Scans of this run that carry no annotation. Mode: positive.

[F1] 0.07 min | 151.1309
151.130 23
148.118 4
139.062 5
137.109 5
136.137 5
136.110 12
135.946 5
135.168 3
135.103 100
135.001 4
134.972 2
134.096 29
133.972 6
132.005 7
129.027 4
128.961 6
128.016 4
120.080 9
113.963 4
110.004 2
106.066 4
105.056 5

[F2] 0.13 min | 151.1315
151.131 23
149.114 2
148.972 2
148.116 2
138.087 2
137.160 2
136.107 18
135.104 100
135.073 2
134.096 37
132.003 3
128.988 2
122.096 2
120.081 8
118.066 2
116.925 1
115.054 2
112.954 2
110.974 3
110.010 2
108.081 2
107.071 2
106.068 1
105.055 2

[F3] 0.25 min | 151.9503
150.155 2
150.128 100
149.117 2
148.106 2
146.030 3
138.930 2
136.107 19
135.944 2
135.104 86
135.047 3
134.096 30
133.089 2
132.953 4
132.003 2
121.082 2
120.082 8
118.073 3
112.007 2
111.010 3
110.006 4
107.958 2
107.083 2
106.066 2
105.961 4
105.061 3
97.968 3
94.067 3
93.071 4

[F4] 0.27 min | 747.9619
746.067 13
705.969 26
701.952 10
645.045 11
644.032 9
643.991 8
622.016 12
602.007 12
597.967 11
587.781 10
587.386 12
567.753 12
559.786 9
552.099 8
530.977 9
527.945 9
505.709 10
505.490 17
397.928 11
393.936 8
373.026 8
362.924 12
308.974 12
280.861 9
262.923 9
130.069 7
129.063 8
128.067 100

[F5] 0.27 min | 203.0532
203.052 100
172.976 14
170.121 17
164.987 13
163.938 15
161.030 16
159.983 15
158.979 22
157.091 14
157.033 14
156.998 16
156.035 27
147.029 35
143.023 14
140.969 13
138.094 15
138.022 15
137.018 15
131.003 14
126.028 17
116.985 14
115.022 14
112.991 13
112.028 13
111.019 19
105.021 17
102.068 21
95.007 15

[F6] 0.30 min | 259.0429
259.043 100
257.025 16
256.256 17
228.939 17
222.054 17
216.982 16
214.032 17
213.040 17
205.032 18
196.027 20
193.006 19
188.999 17
185.028 19
182.030 17
178.944 20
169.011 32
168.980 16
167.989 17
166.975 23
165.026 17
158.015 16
152.026 24
145.961 17
142.034 19
134.939 17
131.001 16
124.967 20
93.071 16

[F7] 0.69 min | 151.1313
151.131 25
148.111 4
137.111 3
136.108 18
135.131 4
135.104 100
134.095 49
133.084 2
132.005 12
131.003 2
122.096 16
121.076 5
120.082 12
118.069 3
115.056 5
111.069 2
108.078 3
107.089 4
106.068 4
106.006 4
95.073 3
93.069 5
92.056 5

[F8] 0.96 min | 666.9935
641.489 10
626.282 8
625.033 8
624.063 10
623.036 26
622.025 100
614.771 7
599.949 7
591.115 12
583.783 8
567.084 7
558.024 12
546.423 15
541.012 7
536.969 7
522.149 10
518.019 8
477.967 8
430.933 7
413.974 7
391.999 11
379.856 9
373.983 9
332.911 6
331.957 11
301.094 8
301.056 11
245.932 7

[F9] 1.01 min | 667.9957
665.347 6
641.005 8
626.516 7
625.744 6
624.719 5
624.036 17
623.036 25
622.334 4
622.028 100
621.897 6
614.351 8
610.726 6
603.772 8
577.950 9
563.847 8
550.179 6
546.460 8
524.840 7
519.837 5
505.159 6
476.841 5
471.978 6
384.049 10
366.142 10
356.980 11
283.220 11

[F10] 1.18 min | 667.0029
649.960 10
626.412 11
623.024 32
622.025 100
619.180 17
580.983 13
576.941 11
573.915 10
558.002 10
516.878 10
498.547 15
489.787 9
488.969 12
485.709 16
477.128 16
476.007 15
473.882 10
471.874 12
470.975 12
418.083 10
414.951 14
391.944 12
387.975 9
332.933 12
331.939 15
309.944 21
204.973 10
107.968 13

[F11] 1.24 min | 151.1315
151.130 23
143.905 3
143.859 3
137.114 5
136.105 17
135.104 100
134.938 6
134.096 29
133.098 5
132.002 15
127.013 9
124.012 6
123.092 6
122.096 5
122.019 7
120.079 13
107.070 7

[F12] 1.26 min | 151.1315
151.129 36
148.911 4
136.105 7
135.149 6
135.104 100
135.003 7
134.095 37
132.001 8
121.084 5
120.083 15
117.056 7
110.000 6
104.890 3
103.056 7
102.925 5
94.879 3
91.056 8

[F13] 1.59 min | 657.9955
656.037 56
647.729 40
640.995 92
622.031 54
602.048 67
601.934 44
594.885 56
578.903 94
565.937 100
565.895 67
559.813 79
559.710 86
549.828 43
504.917 40
500.384 90
498.849 71
497.943 87
497.166 71
463.031 57
435.032 67
434.505 38
432.098 56
428.853 44
365.153 60
363.967 54
349.694 87
321.871 48
298.107 92

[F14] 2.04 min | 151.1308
151.129 66
146.061 11
145.980 5
136.106 39
135.104 100
134.097 29
132.000 11
122.095 10
120.079 16
112.006 11
110.056 14
110.008 13
107.046 10
106.068 10
104.099 7

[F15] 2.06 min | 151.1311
151.133 34
136.109 45
135.103 100
134.946 12
134.094 42
132.002 29
120.082 25
113.965 11
112.013 8
108.036 14
104.006 11
95.073 12

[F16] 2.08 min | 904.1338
867.974 7
791.878 7
754.980 9
684.039 8
645.000 32
644.805 7
644.229 7
644.009 100
643.285 7
641.106 7
622.018 7
603.503 7
554.955 9
551.159 7
550.146 10
523.974 7
521.508 6
491.511 7
382.019 11
286.990 8
285.112 10
284.101 16
283.102 24
282.106 9
282.029 7
281.167 10
280.111 12
279.155 8

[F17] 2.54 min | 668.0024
640.997 9
624.291 8
624.018 10
622.030 100
607.896 11
605.176 8
605.096 10
584.966 9
579.377 8
574.882 11
573.080 7
561.057 9
558.011 10
557.654 7
507.034 6
495.999 7
473.072 8
472.012 11
465.235 7
462.804 9
443.043 11
421.111 7
399.096 10
392.022 10
379.038 11
351.016 14
301.892 12
193.100 7

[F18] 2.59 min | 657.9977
640.985 94
611.788 100
602.042 40
592.901 54
577.888 88
558.368 75
530.889 85
473.947 62
468.154 62
464.784 56
457.489 53
400.946 62
376.018 67
373.906 64
154.045 61

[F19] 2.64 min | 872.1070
760.392 5
705.985 5
659.865 5
646.006 5
645.876 6
645.015 22
644.623 6
644.008 100
626.471 5
619.957 5
615.446 7
603.473 9
593.056 7
585.486 5
576.253 5
528.855 4
517.086 8
481.581 6
481.415 8
420.025 6
401.971 6
366.036 6
277.088 6
253.080 5
251.082 16
247.129 5
247.094 6
115.073 6

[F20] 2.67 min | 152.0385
150.126 100
150.016 6
146.996 7
137.102 7
136.107 16
135.103 51
134.097 32
132.004 15
122.096 7
120.048 7
117.071 7
116.931 15
106.063 8

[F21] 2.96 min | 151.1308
151.131 10
149.020 5
148.111 4
138.876 5
137.110 7
136.106 21
135.103 100
134.095 25
133.093 5
132.001 6
131.055 7
129.020 4
126.966 5
122.089 6
121.030 3
120.081 12
118.079 7
117.060 6
109.015 7
106.066 6
87.963 6
65.924 6

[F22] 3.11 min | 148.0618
137.123 4
135.104 100
134.094 41
131.998 12
130.082 10
128.961 9
124.017 9
120.136 4
120.084 19
118.965 10
113.062 10
110.973 12
105.055 8
93.073 11

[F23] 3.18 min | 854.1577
851.014 7
811.368 10
810.943 7
775.776 7
765.494 7
750.503 15
750.007 10
645.998 8
645.123 9
645.020 17
644.011 100
632.969 9
622.761 7
622.024 9
615.857 9
608.098 9
602.941 12
599.846 12
594.904 9
531.302 16
471.774 9
468.973 7
456.430 12
417.875 12
396.397 9
238.179 9
232.106 11
135.001 8

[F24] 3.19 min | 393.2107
393.205 100
390.979 11
373.960 12
360.007 28
359.018 12
354.230 12
351.001 12
349.006 13
347.190 11
346.011 11
339.993 13
335.148 11
312.193 15
298.984 16
282.909 13
271.950 10
271.104 16
266.013 14
264.956 15
249.066 11
232.919 14
187.949 11
186.963 11
171.967 14
156.005 12
149.023 22
135.001 13
128.983 11

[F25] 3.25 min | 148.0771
146.058 10
135.104 100
134.094 37
132.004 8
130.007 8
128.988 8
128.947 7
124.012 8
122.021 11
120.079 8
112.958 8
106.061 11
106.000 7
94.080 6
91.051 9

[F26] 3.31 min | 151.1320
151.129 39
149.037 7
136.107 22
135.104 100
134.096 53
132.005 10
126.095 9
120.079 24
115.958 8
115.015 8
110.977 8
98.981 10

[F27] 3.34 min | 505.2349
505.229 23
503.201 11
466.455 10
445.148 13
404.137 13
331.199 9
331.119 74
323.232 9
315.147 13
315.122 10
314.112 10
313.107 100
312.025 10
311.097 10
303.123 15
301.094 13
297.130 19
295.095 31
293.200 9
285.105 23
267.102 36
262.068 13
249.087 19
236.845 10
182.011 12
172.089 12
165.146 12
163.015 11

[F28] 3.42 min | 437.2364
437.235 100
419.088 11
410.866 8
394.217 11
393.226 8
374.961 5
359.977 11
347.182 11
321.981 13
320.034 8
319.896 8
298.991 13
297.922 5
287.061 10
287.014 10
281.081 9
271.108 11
265.258 11
265.151 11
260.987 8
253.087 10
253.001 6
252.862 9
192.945 12
185.106 11
136.060 10
100.979 8

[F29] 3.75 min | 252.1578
252.157 100
250.180 16
250.119 7
243.013 9
241.057 12
236.083 9
229.096 7
211.043 11
210.945 8
207.067 12
194.935 11
188.972 12
184.952 12
183.925 9
169.087 8
158.974 12
146.062 7
130.960 7
128.999 12
128.979 10
91.053 7

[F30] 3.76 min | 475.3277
475.324 100
472.189 7
453.061 7
452.547 13
428.890 7
426.968 6
407.991 6
376.887 7
347.086 10
345.246 6
319.145 8
317.054 8
311.951 6
307.998 6
301.087 8
287.935 6
284.303 7
278.288 7
268.108 6
267.945 6
267.107 10
239.107 10
235.047 6
217.135 7
162.982 6
162.028 7
136.948 6
131.001 7

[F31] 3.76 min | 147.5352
135.106 100
134.097 34
132.003 34
130.009 23
128.952 29
124.016 55
120.084 29
118.064 21
116.970 35
106.998 23
106.065 34
106.005 61

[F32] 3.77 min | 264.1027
264.100 100
256.078 8
253.064 8
245.128 16
242.151 10
228.076 10
227.034 7
218.080 7
199.039 10
191.064 8
187.016 7
186.023 8
185.066 10
171.094 9
169.059 7
169.012 12
160.116 7
160.050 18
154.079 11
151.049 9
149.069 7
145.034 10
132.076 7
128.038 9
125.069 10
120.042 8
120.018 8
103.052 9

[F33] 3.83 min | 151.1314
151.130 30
149.193 4
136.109 14
135.104 100
134.096 18
132.000 7
122.100 13
122.021 3
120.082 16
110.975 6
108.084 3
103.056 6
100.959 6
91.056 5

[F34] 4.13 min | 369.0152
360.011 66
351.210 66
349.023 100
345.993 65
345.660 82
344.946 65
338.998 77
328.002 67
327.047 66
321.211 67
316.948 62
310.024 79
304.037 76
293.102 66
273.960 78
270.944 66
267.939 73
265.991 95
245.938 76
235.081 72
232.941 70
229.921 63
221.112 85
221.053 70
182.982 89
143.090 63
140.993 88
122.090 68

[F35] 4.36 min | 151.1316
151.130 18
149.120 4
148.113 4
139.062 6
137.053 5
136.109 12
136.079 4
136.058 4
135.103 100
134.941 4
134.097 29
131.998 3
131.044 5
122.063 6
120.081 5
119.072 4
115.054 5
110.005 10
106.066 4

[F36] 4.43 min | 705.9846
705.990 19
695.954 8
685.889 10
661.969 10
656.833 8
645.011 20
644.709 8
644.016 100
640.859 15
622.027 11
612.006 13
611.203 10
603.035 12
602.018 11
571.210 10
563.001 9
557.997 9
524.845 10
495.003 9
455.993 11
434.448 10
424.824 12
417.245 9
404.954 14
391.810 10
356.996 13
325.785 9
323.222 10

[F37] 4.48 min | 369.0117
360.011 86
349.003 76
342.909 69
338.995 69
328.983 62
327.861 69
313.975 61
311.944 65
300.977 80
300.187 66
289.996 100
288.943 69
278.999 65
271.937 64
268.920 70
254.926 77
252.900 69
248.978 61
247.865 62
238.994 75
233.226 62
233.007 65
228.903 64
207.024 76
151.080 84

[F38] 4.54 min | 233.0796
233.077 100
231.173 7
231.116 7
230.961 4
216.045 8
214.923 8
213.965 6
207.026 5
192.942 6
190.894 9
171.098 6
170.924 6
163.994 6
147.001 9
137.100 5
136.932 4
131.003 6
104.911 6
101.951 7
95.919 6

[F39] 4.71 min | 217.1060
217.105 100
215.157 10
215.008 13
195.962 11
195.130 18
195.016 5
174.016 10
172.043 9
170.186 10
164.855 6
162.063 14
161.137 13
160.969 11
146.996 11
133.930 10
105.039 10

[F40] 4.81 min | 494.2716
491.784 39
491.770 66
489.580 48
483.768 74
483.562 47
483.280 100
475.040 61
473.553 52
464.313 46
451.829 60
447.095 52
436.079 45
431.896 48
401.158 44
400.063 43
399.080 48
390.065 68
375.008 65
354.152 42
341.220 40
337.199 44
304.954 57
296.968 60
272.115 55
250.063 41
221.026 41
208.996 62
115.041 69

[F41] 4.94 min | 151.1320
149.122 4
149.052 3
139.008 3
137.916 2
137.079 3
136.109 24
135.104 100
135.008 4
134.950 2
134.097 37
132.078 3
132.005 7
130.955 4
124.015 4
120.081 7
119.048 3
118.064 4
116.925 4
111.010 5
110.015 3
108.081 3
107.075 3
106.066 6
95.067 5

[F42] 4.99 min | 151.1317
151.131 25
149.120 4
148.113 3
136.108 15
135.103 100
134.096 33
134.062 4
132.081 4
131.998 4
128.018 4
123.099 5
122.098 13
121.080 3
120.082 17
118.068 3
112.002 4
106.064 4
104.048 3
96.933 2
94.061 4
93.069 4
91.058 3

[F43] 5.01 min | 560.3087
560.308 100
557.809 12
507.554 12
487.913 11
463.241 11
456.902 13
410.897 12
408.910 12
396.901 17
395.941 12
395.898 13
394.882 17
392.894 20
391.907 13
390.892 19
389.026 11
365.975 12
361.988 14
328.005 15
298.675 12
276.121 11
270.106 12
262.939 14
255.901 13
247.927 20
168.997 13
167.993 12
138.047 14

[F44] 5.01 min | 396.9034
396.900 95
394.181 28
386.009 19
370.949 16
356.992 15
354.088 18
346.990 16
336.180 15
313.200 18
305.979 15
305.152 18
304.981 17
259.921 53
257.922 41
249.923 100
247.925 47
231.915 15
225.947 15
192.962 18
189.954 28
183.976 16
171.941 16
167.992 21
159.077 17
149.059 19
147.953 17
140.979 17
131.001 17

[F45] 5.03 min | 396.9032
396.899 45
395.209 21
395.126 15
377.011 15
347.995 14
327.976 18
313.355 16
309.954 15
304.988 14
289.952 15
289.921 15
285.906 14
271.013 14
257.922 22
249.924 23
248.984 15
248.930 20
247.951 15
247.924 100
230.902 16
229.919 27
214.964 14
206.926 14
201.930 17
191.946 15
189.957 19
184.047 14
112.990 16

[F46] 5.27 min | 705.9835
681.040 10
664.090 10
663.034 12
647.689 14
644.015 100
642.972 10
622.041 12
598.551 12
577.850 9
562.930 13
557.053 11
536.029 11
472.220 10
469.568 9
465.923 14
449.066 10
437.202 10
436.990 11
422.076 10
384.872 12
359.116 14
351.908 18
347.227 11
336.768 12
327.224 12
319.081 11
263.888 11
246.141 13

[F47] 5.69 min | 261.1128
259.100 37
247.940 26
245.118 43
243.150 28
238.941 37
237.946 36
237.918 50
232.926 28
223.031 43
214.017 49
207.115 48
201.150 31
200.933 37
196.916 44
196.115 42
186.941 40
181.126 43
180.947 32
178.014 41
170.997 26
161.102 34
160.948 34
157.975 71
105.066 50
105.035 47
101.948 100

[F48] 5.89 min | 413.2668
401.086 9
400.081 54
393.082 8
392.077 25
391.077 100
390.068 6
367.061 6
362.070 6
318.054 6
278.075 21
271.059 6
269.068 19
261.059 6
260.065 7
257.077 10
256.081 9
255.070 16
250.063 6
249.070 13
248.066 27
243.075 6
240.054 14
234.047 8
229.054 6
167.991 10
166.985 17
165.977 12
108.022 6

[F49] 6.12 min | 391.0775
391.075 100
375.332 33
358.002 26
355.993 31
353.216 26
350.987 29
348.998 31
346.127 26
344.078 26
334.824 29
321.079 27
320.997 29
316.070 32
294.900 28
259.969 31
248.063 63
247.937 29
247.064 46
244.085 28
241.062 29
212.001 26
193.084 30
175.994 29
167.031 33
166.984 33
149.020 30

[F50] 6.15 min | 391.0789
391.078 100
375.220 39
362.060 44
352.196 42
351.897 36
349.000 63
347.999 34
345.161 34
340.008 53
330.997 55
327.908 44
319.003 38
311.948 36
282.096 40
279.928 36
269.083 37
249.069 37
248.072 48
247.943 34
247.076 49
246.051 40
243.075 37
235.756 37
211.093 33
190.087 34
137.097 35

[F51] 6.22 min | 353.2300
353.229 100
351.223 11
351.158 10
350.983 13
339.993 13
331.073 12
326.990 11
313.954 12
311.082 13
307.144 10
304.245 11
294.890 12
281.058 9
273.193 10
267.073 13
253.077 11
245.945 12
245.078 13
232.094 15
224.982 10
207.032 11
200.950 13
198.080 14
187.118 17
165.989 14
158.018 13
147.001 10
120.081 10

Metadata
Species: Streptococcus sobrinus
Acquired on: maXis
Sample: material: biofilm extract
Study: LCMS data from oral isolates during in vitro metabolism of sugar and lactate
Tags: oral bacteria
